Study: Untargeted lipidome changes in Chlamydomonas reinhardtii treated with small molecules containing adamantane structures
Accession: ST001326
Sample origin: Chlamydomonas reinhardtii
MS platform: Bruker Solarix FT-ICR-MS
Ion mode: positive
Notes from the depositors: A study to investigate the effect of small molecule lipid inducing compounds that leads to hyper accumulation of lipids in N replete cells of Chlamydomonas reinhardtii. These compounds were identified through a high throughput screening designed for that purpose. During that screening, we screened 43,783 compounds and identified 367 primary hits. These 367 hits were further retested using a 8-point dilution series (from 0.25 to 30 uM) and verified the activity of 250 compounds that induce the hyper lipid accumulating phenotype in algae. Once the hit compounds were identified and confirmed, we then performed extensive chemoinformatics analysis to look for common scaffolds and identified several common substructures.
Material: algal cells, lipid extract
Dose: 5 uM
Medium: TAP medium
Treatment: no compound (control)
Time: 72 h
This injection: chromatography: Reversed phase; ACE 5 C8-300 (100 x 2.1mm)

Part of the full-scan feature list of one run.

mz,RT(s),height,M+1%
1492.053,1523,1.0e7,-
758.344,1523,9.5e6,49
1474.047,1523,8.3e6,96
244.196,1524,1.0e8,-
183.151,1524,3.1e7,-
366.812,1524,2.2e7,-
183.147,1524,1.6e7,-
244.210,1525,4.7e7,-
366.796,1525,3.5e7,-
706.513,1525,8.7e6,-
183.156,1525,2.5e7,-
1463.989,1527,5.9e7,-
790.585,1527,3.7e7,-
366.804,1527,2.3e7,-
735.547,1527,1.3e7,19
1465.090,1527,5.5e7,49
366.763,1527,5.1e7,-
733.332,1527,2.0e7,-
366.749,1527,1.6e7,-
1463.665,1527,1.3e7,94
244.509,1527,8.9e6,-
733.569,1528,1.5e8,11
366.310,1528,1.4e8,-
244.541,1528,1.1e7,-
244.516,1528,9.0e6,-
183.393,1528,8.1e6,-
732.525,1529,4.3e9,20
366.278,1529,3.9e8,23
366.294,1529,2.2e8,-
244.189,1529,5.1e7,36
183.155,1529,2.6e7,-
183.159,1529,1.3e7,-
1463.870,1529,8.4e6,115
244.203,1529,1.6e8,-
244.195,1529,1.1e8,-
183.151,1529,3.4e7,-
244.209,1530,4.8e7,-
734.516,1531,6.2e7,-
366.247,1531,3.2e7,-
183.154,1531,2.6e7,-
